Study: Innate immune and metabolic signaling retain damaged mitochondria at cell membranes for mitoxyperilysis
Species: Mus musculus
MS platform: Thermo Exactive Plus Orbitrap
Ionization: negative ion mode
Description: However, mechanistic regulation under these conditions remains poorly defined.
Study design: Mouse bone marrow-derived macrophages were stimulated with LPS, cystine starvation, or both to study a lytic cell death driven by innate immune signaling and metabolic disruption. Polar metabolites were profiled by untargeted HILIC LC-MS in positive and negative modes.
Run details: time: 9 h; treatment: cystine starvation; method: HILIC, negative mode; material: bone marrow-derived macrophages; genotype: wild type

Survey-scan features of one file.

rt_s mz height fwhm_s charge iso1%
1172 385.016 8.4e4 31 - -
1172 146.025 7.5e4 45 - -
1172 428.980 7.0e4 21 - -
1175 243.997 5.6e5 43 - -
1175 285.131 1.8e5 12 - -
1175 402.994 1.2e5 41 - -
1175 341.144 1.1e5 9 - -
1175 348.091 1.1e5 17 - -
1175 199.967 8.6e4 9 - -
1175 216.928 5.5e4 24 - -
1175 258.047 5.3e4 36 - -
1175 260.910 5.0e4 14 - -
1175 171.006 4.2e4 38 - -
1177 326.043 9.7e5 9 - -
1177 317.057 9.3e5 9 - -
1177 689.049 8.5e5 12 1 23
1177 667.065 7.1e5 9 1 19
1177 841.101 6.4e5 9 1 28
1177 304.061 6.4e5 9 - -
1177 306.076 6.1e5 12 1 12
1177 355.010 5.9e5 12 - -
1177 328.048 5.4e5 9 2 21
1177 391.147 5.3e5 9 - -
1177 272.088 5.2e5 9 - -
1177 344.521 5.1e5 12 - -
1177 334.528 4.2e5 12 - -
1177 368.554 4.0e5 9 - -
1177 328.058 3.4e5 14 - -
1177 356.008 3.4e5 9 - -
1177 335.024 3.3e5 12 2 26
1177 398.021 3.0e5 9 - -
1177 338.049 2.8e5 7 - -
1177 350.040 2.7e5 9 - -
1177 361.996 2.6e5 9 - -
1177 426.022 2.6e5 157 - -
1177 711.031 2.5e5 12 - -
1177 259.141 2.5e5 12 - -
1177 266.088 2.3e5 17 - -
1177 424.143 2.2e5 14 - -
1177 771.053 2.2e5 12 - -
1177 439.023 1.9e5 9 - -
1177 128.035 1.7e5 9 - -
1177 426.162 1.7e5 10 - -
1177 82.003 1.4e5 14 - -
1177 355.512 1.2e5 14 - -
1177 775.873 1.1e5 9 - -
1177 396.012 9.2e4 10 - -
1177 530.006 8.3e4 21 - -
1177 713.026 8.2e4 9 - -
1177 463.999 7.4e4 51 - -
1177 425.981 7.3e4 10 - -
1177 508.165 6.9e4 10 - -
1177 538.020 6.4e4 21 - -
1179 333.530 8.4e5 12 - -
1179 342.139 5.3e5 14 - -
1179 346.015 1.6e5 12 - -
1179 853.057 1.5e5 12 - -
1179 506.145 1.2e5 14 - -
1179 341.974 1.1e5 38 - -
1179 482.254 9.8e4 50 - -
1179 776.124 5.1e4 14 - -
1179 171.066 5.1e4 14 - -
1179 693.041 4.9e4 10 - -
1179 97.027 4.7e4 24 - -
1179 237.988 4.5e4 24 - -
1182 485.667 7.6e5 10 - -
1182 259.970 1.9e5 50 - -
1182 141.035 1.7e5 27 - -
1182 141.000 1.4e5 17 - -
1182 725.986 1.3e5 14 - -
1182 424.977 5.4e4 45 - -
1182 410.061 5.2e4 21 - -
1184 438.158 1.8e5 12 - -
1184 140.998 1.4e5 14 - -
1184 520.161 8.2e4 10 - -
1187 356.155 4.6e5 12 - -
1187 756.762 2.6e5 12 - -
1187 757.163 2.3e5 10 - -
1187 756.962 2.0e5 15 - -
1187 630.633 1.9e5 7 - -
1187 181.009 1.5e5 65 - -
1187 328.942 8.4e4 29 - -
1187 750.208 7.9e4 10 - -
1187 574.994 7.9e4 12 - -
1187 849.397 6.4e4 7 - -
1187 374.014 5.9e4 19 - -
1187 198.918 5.4e4 26 - -
1187 504.922 5.0e4 57 - -
1187 320.997 4.6e4 27 - -
1187 141.046 4.5e4 15 - -
1187 141.055 4.5e4 19 - -
1187 98.974 4.1e4 22 - -
1187 298.931 3.7e4 17 - -
1189 646.221 4.6e5 17 1 24
1189 586.199 2.0e5 17 - -
1189 628.210 2.0e5 10 - -
1189 829.273 1.8e5 10 - -
1189 783.248 1.5e5 19 - -
1189 756.561 1.3e5 12 - -
1189 630.799 1.3e5 10 - -
1189 668.203 1.0e5 17 - -
1189 608.181 9.6e4 10 - -
1189 127.997 9.1e4 34 - -
1189 757.361 8.1e4 12 - -
1189 144.025 7.2e4 22 - -
1189 141.040 5.7e4 29 - -
1189 303.952 4.4e4 29 - -
1189 136.967 4.4e4 39 - -
1192 425.080 1.1e6 12 1 13
1192 396.136 5.3e5 12 1 16
1192 244.141 4.2e5 14 - -
1192 447.062 4.1e5 12 - -
1192 301.163 4.1e5 14 - -
1192 478.139 2.8e5 12 1 22
1192 502.982 2.1e5 15 - -
1192 524.963 1.7e5 12 - -
1192 383.166 1.4e5 10 - -
1192 642.147 1.3e5 12 - -
1192 504.977 9.5e4 12 - -
1192 239.996 8.3e4 12 - -
1192 465.169 5.7e4 10 - -
1192 205.160 3.8e4 22 - -
1192 173.082 3.5e4 14 - -
1192 227.165 3.5e4 61 - -
1194 481.000 5.4e5 15 1 17
1194 141.034 2.3e5 17 - -
1194 560.143 2.1e5 12 - -
1194 326.144 2.0e5 12 - -
1194 141.000 2.0e5 17 - -
1194 82.003 1.3e5 32 - -
1194 434.009 7.0e4 12 - -
1194 724.151 6.6e4 12 - -
1194 432.044 4.8e4 24 - -
1194 170.044 3.9e4 22 - -
1196 302.147 8.4e5 12 1 13
1196 324.129 3.5e5 12 - -
1196 434.178 2.7e5 10 - -
1196 806.046 1.9e5 10 3 89
1196 813.708 1.5e5 10 - -
1196 406.132 1.3e5 12 - -
1196 488.135 8.9e4 10 - -
1196 149.945 6.6e4 61 - -
1196 756.084 6.5e4 17 - -
1196 270.120 5.9e4 12 - -
1196 310.113 5.7e4 24 - -
1196 354.031 4.4e4 19 - -
1196 128.005 4.0e4 46 - -
1199 428.068 5.7e5 24 1 10
1199 510.071 2.8e5 22 1 17
1199 197.970 1.8e5 61 - -
1199 592.074 1.7e5 22 - -
1199 674.080 9.6e4 19 - -
1199 368.995 7.8e4 22 - -
1199 144.066 4.4e4 27 - -
1199 279.973 4.1e4 27 - -
1199 404.023 3.8e4 27 - -
1199 402.011 3.7e4 84 - -
1201 480.183 9.5e5 15 1 20
1201 486.693 3.1e5 12 2 34
1201 296.123 2.6e5 15 - -
1201 562.187 2.4e5 15 1 24
1201 651.213 2.3e5 12 2 78
1201 701.738 1.5e5 10 - -
1201 147.946 1.5e5 120 - -
1201 204.988 1.4e5 22 - -
1201 516.703 1.2e5 10 - -
1201 584.169 9.4e4 10 - -
1201 282.107 9.3e4 20 - -
1201 502.165 6.5e4 10 - -
1201 644.191 6.2e4 12 - -
1201 666.172 5.4e4 10 - -
1201 460.129 5.2e4 15 - -
1201 248.987 4.0e4 41 - -
1201 318.068 4.0e4 15 - -
1201 242.103 3.9e4 12 - -
1204 99.006 2.5e5 98 - -
1204 286.991 1.2e5 22 - -
1204 414.210 1.2e5 15 - -
1204 136.863 7.7e4 22 - -
1204 601.169 6.8e4 10 - -
1204 161.046 5.4e4 20 - -
1204 112.923 4.6e4 29 - -
1206 274.141 1.1e6 15 - -
1206 549.180 6.0e5 12 2 42
1206 437.163 3.3e5 12 - -
1206 265.075 3.1e5 51 1 12
1206 346.065 2.6e5 27 - -
1206 324.083 2.2e5 32 1 11
1206 540.174 1.9e5 10 - -
1206 406.086 1.7e5 24 - -
1206 519.165 1.7e5 12 - -
1206 378.126 1.5e5 15 - -
1206 590.182 1.3e5 10 - -
1206 398.130 1.2e5 10 - -
1206 715.694 1.0e5 10 3 87
1206 180.957 6.9e4 108 - -
1206 377.142 6.6e4 10 - -
1206 364.110 5.1e4 17 - -
1206 331.115 4.5e4 10 - -
1206 121.014 3.8e4 24 - -
1209 357.189 2.4e5 12 1 16
1209 179.038 2.3e5 48 - -
1209 697.697 1.2e5 7 - -
1209 599.704 1.1e5 12 - -
1209 676.843 1.1e5 12 2 92
1209 267.090 8.6e4 53 - -
1209 352.006 7.1e4 39 - -
1209 130.087 6.8e4 196 - -
1209 215.051 6.4e4 76 - -
1209 630.218 4.9e4 10 - -
1209 338.989 3.6e4 69 - -
1211 61.018 1.0e6 410 - -
1211 328.149 8.0e5 12 1 12
1211 134.047 3.3e5 37 - -
1211 143.991 3.2e5 29 - -
1211 260.125 2.7e5 30 - -
1211 236.065 2.2e5 29 - -
1211 288.131 2.1e5 12 - -
1211 221.031 1.3e5 29 - -
1211 494.673 1.1e5 10 - -
1211 154.928 1.1e5 107 - -
1211 410.152 1.1e5 10 - -
1211 122.985 1.0e5 59 - -
1211 171.027 9.9e4 51 - -
1211 156.912 8.1e4 48 - -
1211 250.046 4.9e4 24 - -
1211 197.093 4.8e4 34 - -
1211 492.155 4.7e4 10 - -
1211 271.006 3.8e4 107 - -
1211 205.160 3.6e4 77 - -
1213 202.120 1.8e5 15 - -
1213 271.998 1.3e5 149 - -
1213 301.051 6.5e4 44 - -
1213 156.991 5.2e4 116 - -
1213 120.017 5.1e4 34 - -
1213 398.982 3.7e4 36 - -
1216 458.237 6.6e5 12 1 18
1216 782.264 5.8e5 10 1 34
1216 298.138 4.9e5 12 1 10
1216 458.662 3.6e5 10 - -
1216 342.139 3.3e5 10 - -
1216 803.279 1.4e5 12 2 66
1216 559.723 1.4e5 10 2 50
1216 118.051 1.1e5 42 - -
1216 312.129 9.3e4 12 - -
1216 424.142 6.8e4 10 - -
1216 752.755 5.7e4 12 2 108
1216 650.721 4.5e4 15 - -
1216 93.035 4.5e4 131 - -
1216 380.141 4.1e4 10 - -
1218 230.126 5.4e5 12 - -
1218 301.163 4.4e5 12 - -
1218 125.899 3.2e5 37 - -
1218 261.134 5.8e4 12 - -
1221 479.686 7.4e5 10 - -
1221 509.696 3.2e5 10 - -
1221 768.353 1.3e5 7 3 155
1221 462.220 1.1e5 10 - -
1221 274.094 9.7e4 10 - -
1221 92.928 8.5e4 32 - -
1221 301.113 8.1e4 10 - -
1221 94.925 5.6e4 49 - -
1223 237.091 3.1e5 104 - -
1223 296.123 2.6e5 17 1 9
1223 203.104 2.2e5 15 - -
1223 487.665 2.0e5 10 - -
1223 323.078 7.2e4 62 - -
1223 145.062 5.3e4 89 - -
1223 119.947 4.9e4 20 - -
1223 175.072 4.0e4 87 - -
1226 530.172 7.9e5 10 1 19
1226 566.695 3.2e5 15 2 53
1226 260.161 1.3e5 15 - -
1226 250.981 7.3e4 15 - -
1226 802.787 6.9e4 10 - -
1226 837.292 6.5e4 12 3 116
1226 644.820 4.8e4 10 - -
1228 557.179 1.6e5 10 - -
1228 856.502 1.4e5 17 2 126
1228 607.702 9.5e4 10 2 54
1228 136.862 7.9e4 17 - -
1231 605.194 1.1e6 15 1 23
1231 742.220 1.0e6 17 1 28
1231 531.691 6.7e5 10 2 40
1231 243.083 1.9e5 62 - -
1231 503.161 1.6e5 15 1 14
1231 706.243 1.2e5 20 1 29
1231 587.183 1.1e5 15 1 26
1231 487.173 1.0e5 10 - -
1231 766.266 1.0e5 15 - -
1231 545.171 8.4e4 15 - -
1231 233.979 7.9e4 73 - -
1231 687.199 7.8e4 12 - -
1231 383.119 7.5e4 12 - -
1231 561.702 6.7e4 7 - -
1231 546.696 6.6e4 12 - -
1231 258.157 3.6e4 17 - -
1233 299.006 1.3e5 15 - -
1233 239.016 7.1e4 82 - -
1233 422.214 7.0e4 10 - -
1233 220.996 4.4e4 12 - -
1233 769.240 4.1e4 17 - -
1233 192.958 4.0e4 15 - -
1233 287.172 4.0e4 17 - -
1233 174.993 3.6e4 12 - -
1236 498.681 1.1e6 10 2 47
1236 287.147 5.3e5 15 1 8
1236 656.328 3.6e5 10 3 110
1236 326.144 2.0e5 15 - -
1236 217.989 8.3e4 100 - -
1236 218.035 6.4e4 45 - -
1236 245.139 5.0e4 15 - -
1238 136.863 5.9e5 27 - -
1238 854.967 6.8e4 12 3 79
1241 61.988 4.6e5 119 - -
1241 552.714 3.2e5 10 2 40
1241 560.203 1.2e5 15 2 40
1241 280.035 1.1e5 42 - -
1241 195.051 7.5e4 92 - -
1241 890.974 7.1e4 12 3 95
1241 270.157 5.1e4 42 - -
1241 205.083 4.9e4 85 - -
1241 217.119 4.7e4 85 - -
1241 422.178 4.6e4 17 - -
1243 505.663 1.7e5 10 - -
1243 85.029 1.4e5 144 - -
1243 621.203 8.1e4 10 - -
1243 398.130 5.4e4 12 - -
1243 173.004 5.3e4 75 - -
1243 233.078 5.0e4 85 - -
1243 355.160 4.6e4 12 - -
1243 347.059 4.6e4 99 - -
1243 237.989 4.4e4 54 - -
1243 222.968 4.2e4 102 - -
1243 159.894 4.1e4 50 - -
1243 221.800 4.0e4 55 - -
1243 176.936 3.8e4 152 - -
1243 171.006 3.7e4 92 - -
1246 630.208 3.7e5 12 2 50
1246 680.733 1.5e5 10 2 61
1246 373.209 8.1e4 7 - -
1246 314.133 6.2e4 17 - -
1246 115.004 5.1e4 62 - -
1246 698.721 4.4e4 10 - -
1246 191.083 3.9e4 85 - -
1248 133.014 7.7e5 80 - -
1248 73.029 6.7e5 456 - -
1248 136.863 6.2e5 40 - -
1248 473.667 4.6e5 10 2 39
1248 567.720 1.8e5 12 2 44
1248 503.678 1.4e5 10 - -
1248 288.131 7.4e4 30 - -
1248 259.130 5.3e4 80 - -
1248 371.105 5.2e4 67 - -
1248 245.086 4.8e4 50 - -
1248 223.798 3.9e4 40 - -
1251 298.138 3.8e5 15 1 10
1251 515.624 3.1e5 10 2 37
1251 498.656 2.6e5 10 2 50
1251 516.621 1.0e5 10 - -
1251 129.019 9.4e4 107 - -
1251 274.094 9.2e4 15 - -
1251 598.283 8.3e4 17 - -
1251 252.112 8.0e4 15 - -
1251 572.212 7.2e4 10 - -
1251 172.146 6.6e4 15 - -
1251 308.098 6.0e4 105 - -
1251 162.893 5.9e4 110 - -
1251 314.112 4.8e4 12 - -
1251 284.123 4.5e4 17 - -
1251 767.269 4.4e4 25 - -
1251 174.041 4.3e4 50 - -
1251 380.141 4.1e4 15 - -
1251 245.114 3.7e4 80 - -
1251 579.198 3.6e4 10 - -
1253 270.003 3.6e5 146 - -
1253 808.275 1.8e5 15 1 38
1253 731.749 1.2e5 12 2 72
1253 782.274 1.1e5 15 2 102
1253 217.133 9.2e4 15 - -
1253 635.294 8.7e4 10 - -
1253 854.632 8.3e4 10 - -
1253 484.167 5.8e4 17 - -
1253 433.643 4.6e4 15 - -
1253 373.622 3.8e4 15 - -
1253 242.114 3.7e4 40 - -
1256 160.062 4.2e4 22 - -
1256 790.265 3.8e4 15 - -
1258 647.722 8.2e5 10 2 57
1258 567.702 4.1e5 10 2 46
1258 539.688 1.5e5 12 2 45
1258 147.030 4.8e4 80 - -
1258 568.692 4.5e4 10 - -
1258 883.816 3.9e4 22 2 67
1258 669.260 3.8e4 10 - -
1258 458.237 3.8e4 10 - -
1258 303.167 3.6e4 17 - -
1260 125.900 1.1e6 37 - -
1260 344.194 1.5e5 12 - -
1260 794.896 1.2e5 12 2 82
